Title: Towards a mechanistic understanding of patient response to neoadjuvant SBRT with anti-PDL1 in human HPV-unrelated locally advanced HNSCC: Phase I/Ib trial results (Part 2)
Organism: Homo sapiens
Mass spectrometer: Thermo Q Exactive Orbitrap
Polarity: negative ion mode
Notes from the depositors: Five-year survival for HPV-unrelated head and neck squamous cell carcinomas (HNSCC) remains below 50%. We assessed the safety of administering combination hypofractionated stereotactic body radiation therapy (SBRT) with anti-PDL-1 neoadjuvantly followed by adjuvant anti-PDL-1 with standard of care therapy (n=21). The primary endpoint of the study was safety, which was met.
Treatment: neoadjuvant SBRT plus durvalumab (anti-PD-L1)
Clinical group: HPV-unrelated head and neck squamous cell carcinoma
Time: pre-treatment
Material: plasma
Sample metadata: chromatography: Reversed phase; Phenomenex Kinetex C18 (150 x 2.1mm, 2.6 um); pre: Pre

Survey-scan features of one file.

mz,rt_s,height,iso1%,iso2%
119.060,240,6.4e4,-,-
340.796,240,5.2e4,-,-
96.976,240,3.4e4,-,-
131.043,240,1.7e4,-,-
166.890,240,1.2e4,-,-
200.858,240,1.0e4,-,-
237.089,240,1.0e4,-,-
291.083,240,2.5e4,-,-
95.979,240,6.3e4,-,-
182.988,240,8.8e3,-,-
115.005,241,4.2e4,-,-
207.105,241,3.0e4,-,-
129.044,241,1.4e4,-,-
108.038,241,1.2e4,-,-
230.104,241,1.0e4,-,-
94.970,241,8.1e3,-,-
186.887,241,6.8e3,-,-
192.910,241,6.5e4,-,-
426.022,241,5.0e4,-,-
505.988,241,3.7e4,-,-
190.887,241,2.4e4,-,-
204.088,241,1.3e4,-,-
442.016,241,1.2e4,-,-
192.890,241,1.0e4,-,-
264.952,241,8.9e3,-,-
101.974,241,7.9e3,-,-
216.088,242,1.9e4,-,-
191.093,242,1.8e4,-,-
402.994,242,1.2e4,-,-
158.949,242,1.2e4,-,-
111.038,242,9.5e3,-,-
132.038,242,9.3e3,-,-
146.054,242,1.8e4,-,-
143.035,242,1.7e4,-,-
98.043,242,1.1e4,-,-
176.082,243,1.5e4,-,-
178.972,243,1.1e4,-,-
78.958,244,7.4e4,-,-
147.055,244,1.7e4,-,-
129.017,244,1.4e4,-,-
344.998,244,1.3e4,-,-
123.066,244,1.1e4,-,-
482.960,244,9.0e3,-,-
176.883,244,6.7e3,-,-
99.005,244,8.8e4,-,-
189.077,244,5.1e4,-,-
156.920,244,4.9e4,-,-
213.001,244,4.7e4,-,-
138.909,244,3.7e4,-,-
204.970,244,2.3e4,-,-
273.883,244,1.9e4,-,-
121.059,244,1.8e4,-,-
188.938,244,1.6e4,-,-
151.069,244,1.1e4,-,-
184.874,244,1.1e4,-,-
246.981,244,1.0e4,-,-
119.034,244,9.3e3,-,-
244.874,244,9.2e3,-,-
272.883,244,8.5e4,-,-
181.008,244,2.1e4,-,-
369.982,244,2.0e4,-,-
169.051,244,1.5e4,-,-
118.941,244,1.5e4,-,-
208.920,244,1.3e4,-,-
228.931,245,1.4e4,-,-
207.945,245,1.3e4,-,-
163.966,245,1.2e4,-,-
377.005,245,1.0e4,-,-
527.970,245,8.3e3,-,-
434.724,245,8.3e3,-,-
162.959,245,3.8e4,-,-
280.989,245,1.8e4,-,-
218.949,246,4.5e4,-,-
254.961,246,1.8e4,-,-
220.913,246,1.6e4,-,-
156.954,246,1.6e4,-,-
228.089,246,1.4e4,-,-
198.965,246,1.2e4,-,-
256.926,246,1.0e4,-,-
190.954,246,4.6e4,-,-
202.073,246,2.8e4,-,-
116.971,246,2.6e4,-,-
191.056,246,2.5e4,-,-
184.915,246,2.0e4,-,-
187.888,246,1.4e4,-,-
199.062,246,1.4e4,-,-
259.007,246,1.2e4,-,-
122.966,246,1.1e4,-,-
234.983,246,1.0e4,-,-
230.104,246,1.0e4,-,-
118.968,246,1.0e4,-,-
170.046,246,9.0e3,-,-
165.066,246,8.1e3,-,-
163.061,247,1.2e5,-,-
131.035,247,1.0e5,-,-
150.066,247,1.0e5,-,-
152.977,247,8.2e4,-,-
176.983,247,6.7e4,-,-
162.066,247,6.3e4,-,-
166.993,247,4.3e4,-,-
